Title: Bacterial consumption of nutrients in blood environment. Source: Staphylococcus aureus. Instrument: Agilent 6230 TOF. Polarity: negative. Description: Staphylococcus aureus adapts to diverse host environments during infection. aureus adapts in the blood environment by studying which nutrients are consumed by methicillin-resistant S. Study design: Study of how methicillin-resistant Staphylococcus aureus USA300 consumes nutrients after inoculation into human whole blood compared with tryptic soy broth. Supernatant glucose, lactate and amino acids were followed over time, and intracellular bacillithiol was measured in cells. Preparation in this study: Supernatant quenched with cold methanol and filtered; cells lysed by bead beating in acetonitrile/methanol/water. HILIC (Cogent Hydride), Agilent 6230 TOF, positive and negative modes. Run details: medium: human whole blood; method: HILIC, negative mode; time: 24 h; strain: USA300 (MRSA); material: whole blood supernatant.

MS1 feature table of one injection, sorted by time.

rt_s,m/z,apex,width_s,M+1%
151,698.248,8.1e3,9,-
151,516.192,8.1e3,18,-
151,435.164,7.3e3,6,-
151,118.996,6.9e3,19,-
151,1092.052,6.3e3,122,-
152,485.149,2.9e4,26,42
152,1011.652,2.0e4,24,73
152,334.884,1.5e4,21,-
152,984.994,1.4e4,125,-
152,310.000,1.3e4,25,-
152,894.197,1.2e4,11,-
152,567.104,1.1e4,12,-
152,559.178,1.1e4,11,-
152,796.221,1.1e4,11,-
152,610.799,1.0e4,13,-
152,1014.153,9.6e3,9,-
152,501.269,8.1e3,8,-
152,997.639,8.0e3,24,77
152,992.172,7.6e3,8,-
152,432.857,7.3e3,16,-
152,816.187,6.9e3,9,-
153,471.133,3.2e4,23,36
153,397.128,2.8e4,27,-
153,512.825,2.2e4,15,-
153,721.320,2.0e4,20,42
153,160.968,2.0e4,106,-
153,519.198,2.0e4,16,-
153,533.207,1.7e4,27,-
153,1025.669,1.7e4,25,-
153,222.965,1.6e4,36,-
153,192.953,1.6e4,13,-
153,363.121,1.6e4,27,-
153,794.206,1.5e4,11,-
153,799.530,1.3e4,20,74
153,407.138,1.3e4,23,-
153,495.185,1.3e4,26,-
153,526.832,1.2e4,26,-
153,381.113,1.2e4,20,-
153,707.308,1.1e4,19,-
153,316.015,1.1e4,19,-
